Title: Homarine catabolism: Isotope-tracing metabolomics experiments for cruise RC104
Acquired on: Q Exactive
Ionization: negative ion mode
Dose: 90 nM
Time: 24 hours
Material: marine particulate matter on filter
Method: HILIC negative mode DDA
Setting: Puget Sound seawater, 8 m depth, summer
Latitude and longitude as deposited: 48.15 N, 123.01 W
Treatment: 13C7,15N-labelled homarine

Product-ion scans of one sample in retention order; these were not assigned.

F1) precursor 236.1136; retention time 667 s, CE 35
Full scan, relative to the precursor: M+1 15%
strong (>30%): 72.9919 236.1139
medium (5-30%): 88.0756 132.0655 147.0289
weak (<5%): 59.0127 73.0283 86.0599 91.0390 94.9239 116.0342 144.8688 218.1031 218.1230

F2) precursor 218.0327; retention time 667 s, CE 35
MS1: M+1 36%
strong (>30%): 144.8690 160.0606
medium (5-30%): 63.0756 106.8995 159.0314 172.0017

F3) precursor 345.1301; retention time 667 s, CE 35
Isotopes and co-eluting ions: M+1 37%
strong (>30%): 73.0283 75.0076 92.9268 94.9240 123.0915 163.0871 167.1181 181.0975 195.1129 225.1240 239.1034 239.1403 257.1512 283.1305

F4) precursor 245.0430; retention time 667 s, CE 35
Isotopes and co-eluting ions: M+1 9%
strong (>30%): 78.9578 152.9949 171.0056 245.0429
medium (5-30%): 116.0706
weak (<5%): 96.9684 102.0549 115.0864 128.0342 128.8910 132.8853 157.1336 201.1239 227.1037

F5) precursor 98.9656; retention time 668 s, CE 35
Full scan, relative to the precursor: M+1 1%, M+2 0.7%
strong (>30%): 58.7627 59.2496 67.3246 73.4048

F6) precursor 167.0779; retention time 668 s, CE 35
strong (>30%): 80.9640 122.0844 132.8668 149.0672
medium (5-30%): 167.0779
weak (<5%): 79.9561 86.0235 89.0417 92.9266 104.0738 120.0688 149.9858

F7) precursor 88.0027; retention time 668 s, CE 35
strong (>30%): 88.0028
medium (5-30%): 56.9547 60.9207

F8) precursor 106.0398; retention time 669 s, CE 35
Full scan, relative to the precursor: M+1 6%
strong (>30%): 106.0399
medium (5-30%): 64.0181 65.0133
weak (<5%): 59.9953 79.0289

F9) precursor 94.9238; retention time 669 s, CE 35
strong (>30%): 76.9689
medium (5-30%): 94.9239

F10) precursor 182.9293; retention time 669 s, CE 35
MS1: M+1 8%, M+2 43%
strong (>30%): 61.9871 182.9294

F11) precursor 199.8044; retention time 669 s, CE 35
strong (>30%): 162.8383 164.8353 199.8045

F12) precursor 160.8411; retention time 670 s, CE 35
strong (>30%): 160.8413
weak (<5%): 61.9872

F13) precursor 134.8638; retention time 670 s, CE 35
strong (>30%): 134.8643
medium (5-30%): 75.0076
weak (<5%): 59.0126 99.9246

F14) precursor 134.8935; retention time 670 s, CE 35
strong (>30%): 134.8936
medium (5-30%): 75.0076
weak (<5%): 59.0126 72.9919 99.9247

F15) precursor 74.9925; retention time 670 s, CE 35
strong (>30%): 74.9926
weak (<5%): 57.4544 59.9661 62.9679 65.0124 70.4632 72.5469 72.9918

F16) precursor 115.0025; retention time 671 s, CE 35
strong (>30%): 71.0126
medium (5-30%): 59.0127 115.0026
weak (<5%): 71.0490 73.0395

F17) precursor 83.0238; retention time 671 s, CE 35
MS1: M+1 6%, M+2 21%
strong (>30%): 83.0238
medium (5-30%): 82.9529
weak (<5%): 82.9598

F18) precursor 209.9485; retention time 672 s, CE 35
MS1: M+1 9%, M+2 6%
strong (>30%): 61.9872 209.9487
weak (<5%): 63.9612 141.0007 156.0117

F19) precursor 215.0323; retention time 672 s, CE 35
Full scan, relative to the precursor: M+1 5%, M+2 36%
strong (>30%): 65.9570 66.9649 93.0526 149.1155 215.0322
medium (5-30%): 61.0801 138.0384 142.9963 143.9997 144.0081 147.0998 163.8847 178.9028

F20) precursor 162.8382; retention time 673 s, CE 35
strong (>30%): 162.8383
weak (<5%): 59.0126 121.0509

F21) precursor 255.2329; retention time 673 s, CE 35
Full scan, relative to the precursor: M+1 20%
strong (>30%): 255.2329
medium (5-30%): 144.8688
weak (<5%): 78.9578 92.9268 216.9638 219.8450

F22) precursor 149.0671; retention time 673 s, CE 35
strong (>30%): 57.0666 74.9925 96.9988 102.1063 109.9776 131.1679

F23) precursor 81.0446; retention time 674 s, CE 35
strong (>30%): 81.0446
medium (5-30%): 64.0180 65.0133

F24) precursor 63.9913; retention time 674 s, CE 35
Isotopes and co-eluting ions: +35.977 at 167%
strong (>30%): 63.9914
weak (<5%): 63.9612

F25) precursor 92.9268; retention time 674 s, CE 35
strong (>30%): 92.9268
medium (5-30%): 65.0134 73.0103
weak (<5%): 50.9202 61.0027 62.0643 65.0384 65.9973 70.1038 74.9895 75.8967 90.9702

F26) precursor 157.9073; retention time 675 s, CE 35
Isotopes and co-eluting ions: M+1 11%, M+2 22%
strong (>30%): 61.9872 157.9075
medium (5-30%): 92.0494

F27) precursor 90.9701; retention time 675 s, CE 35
strong (>30%): 90.9702
medium (5-30%): 74.9896
weak (<5%): 50.0024 59.9661 64.0180 69.9398 73.0808 74.8906

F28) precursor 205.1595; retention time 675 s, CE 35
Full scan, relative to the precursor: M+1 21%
strong (>30%): 205.1593
medium (5-30%): 146.8658
weak (<5%): 75.9653 78.9176 110.9247 128.8911 130.8961 144.8688 189.1281

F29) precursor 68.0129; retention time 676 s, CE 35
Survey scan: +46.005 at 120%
strong (>30%): 50.0024 68.0130
weak (<5%): 50.0408 50.8106 55.0292 65.9974

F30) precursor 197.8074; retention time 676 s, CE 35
strong (>30%): 160.8413 162.8383 197.8075

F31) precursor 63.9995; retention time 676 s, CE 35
strong (>30%): 63.9914
weak (<5%): 63.9613 64.0179

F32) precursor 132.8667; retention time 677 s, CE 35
strong (>30%): 132.8668
weak (<5%): 74.9896 91.0290 93.0002

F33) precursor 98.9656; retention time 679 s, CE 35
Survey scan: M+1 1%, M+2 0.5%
strong (>30%): 55.1465 63.8273 64.1979 67.6204 70.5148 70.5866 73.4459 73.8221 77.7496 88.4457 89.3643 95.2395

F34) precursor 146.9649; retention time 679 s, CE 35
strong (>30%): 61.9872
weak (<5%): 65.0134 66.8880 66.9717 81.0068 85.0283 87.0076 90.9704 105.0447 118.9653

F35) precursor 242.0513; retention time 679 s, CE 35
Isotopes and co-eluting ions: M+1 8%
strong (>30%): 61.9872 78.9578 168.0423
medium (5-30%): 152.9950 221.1548
weak (<5%): 115.1259 118.0571 136.9998 149.0715 171.0057 181.8158

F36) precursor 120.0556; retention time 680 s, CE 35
strong (>30%): 61.9872 120.0556
weak (<5%): 79.0289 79.9560

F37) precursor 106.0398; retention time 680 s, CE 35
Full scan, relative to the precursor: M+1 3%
strong (>30%): 106.0399
medium (5-30%): 64.0181 65.0133
weak (<5%): 59.9088 59.9953 83.9507 90.0407 103.9191

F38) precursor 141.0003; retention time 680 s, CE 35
strong (>30%): 74.9926
medium (5-30%): 63.9613 141.0005
weak (<5%): 59.0127 76.0629 85.0828

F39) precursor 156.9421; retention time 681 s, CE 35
strong (>30%): 90.9701
medium (5-30%): 93.0527 130.0400 156.9426
weak (<5%): 65.0133 74.9926 78.9721 79.9800 92.0494 95.0602 113.0199 113.0597 115.0290 138.9697

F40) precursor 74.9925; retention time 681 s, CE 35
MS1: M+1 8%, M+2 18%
strong (>30%): 74.9926
weak (<5%): 59.9661 72.9919

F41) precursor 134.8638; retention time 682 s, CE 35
strong (>30%): 134.8643
weak (<5%): 75.0075

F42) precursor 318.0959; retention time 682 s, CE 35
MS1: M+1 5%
strong (>30%): 78.9578 171.0057
medium (5-30%): 60.9919 96.9684 124.0063 124.9999 152.9951 182.0582 197.0216 226.0482 256.0949
weak (<5%): 122.9841 167.0108 181.0259

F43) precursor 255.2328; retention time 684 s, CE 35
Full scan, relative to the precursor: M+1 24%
strong (>30%): 255.2330
medium (5-30%): 78.9579
weak (<5%): 80.9157 96.9684 152.9951 171.0052 182.0580 188.9388 190.9180 212.9388 216.9337 218.2176 219.8451

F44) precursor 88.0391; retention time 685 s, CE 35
strong (>30%): 88.0392
weak (<5%): 69.4287 72.5025 79.2456 81.8336 86.3891

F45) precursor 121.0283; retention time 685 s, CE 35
strong (>30%): 121.0284
medium (5-30%): 61.9873 65.0134 65.0201 65.9974 76.0385 80.0382 80.0787 93.0335 94.9919

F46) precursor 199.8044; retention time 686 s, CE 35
strong (>30%): 61.9871 162.8384 164.8354
medium (5-30%): 130.0402 131.0355 134.8454 140.9134 162.8115 170.9442 173.0827 176.8488 188.9108 199.8042

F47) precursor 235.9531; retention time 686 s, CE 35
strong (>30%): 61.9871
medium (5-30%): 75.9230 94.9797 124.0065 148.9751 177.0913 178.0948 192.1144 196.1021

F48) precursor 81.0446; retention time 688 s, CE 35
strong (>30%): 81.0446
medium (5-30%): 65.0133
weak (<5%): 64.0181

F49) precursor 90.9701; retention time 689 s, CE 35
strong (>30%): 90.9702
medium (5-30%): 74.9896
weak (<5%): 50.0024 59.9660 64.0054 64.0180 66.9081 66.9666 72.8909 72.9084

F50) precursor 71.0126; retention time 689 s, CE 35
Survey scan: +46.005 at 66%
strong (>30%): 71.0127
weak (<5%): 53.7509 62.7075 63.1957

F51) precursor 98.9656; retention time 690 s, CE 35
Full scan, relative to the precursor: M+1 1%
strong (>30%): 61.9477 72.9933 73.0288 96.9761

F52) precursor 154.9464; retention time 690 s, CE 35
strong (>30%): 154.9465
medium (5-30%): 92.0494
weak (<5%): 78.9722 79.9800 94.9797

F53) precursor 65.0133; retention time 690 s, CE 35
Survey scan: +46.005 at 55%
strong (>30%): 65.0133
weak (<5%): 63.9033 63.9612 64.0055 64.9691 64.9884

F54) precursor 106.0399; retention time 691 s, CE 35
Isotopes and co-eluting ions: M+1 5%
strong (>30%): 106.0399
medium (5-30%): 64.0181 65.0133
weak (<5%): 59.9953 79.0291 87.9242 96.9041 103.9191

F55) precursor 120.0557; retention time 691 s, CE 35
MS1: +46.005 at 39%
strong (>30%): 120.0557
medium (5-30%): 61.9872 79.9561
weak (<5%): 50.0548 65.0134 79.0290 92.0021

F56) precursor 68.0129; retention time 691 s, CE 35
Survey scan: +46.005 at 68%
strong (>30%): 50.0024 68.0130
weak (<5%): 53.4785 65.9973

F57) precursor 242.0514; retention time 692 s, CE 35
strong (>30%): 61.9872 78.9579 168.0424
medium (5-30%): 124.0063 152.9951
weak (<5%): 63.8939 137.0966 157.0612 164.1407 171.0056 210.7810 226.9100

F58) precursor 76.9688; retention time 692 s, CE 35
strong (>30%): 76.9688
weak (<5%): 59.9661

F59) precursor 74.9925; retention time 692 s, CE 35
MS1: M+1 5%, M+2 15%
strong (>30%): 74.9926
weak (<5%): 59.9661 72.9919

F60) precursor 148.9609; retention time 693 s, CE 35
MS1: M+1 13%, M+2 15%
strong (>30%): 74.9926 148.9610
medium (5-30%): 94.9794
weak (<5%): 76.9688 81.9719 82.9621 84.0673 90.9323 121.0286
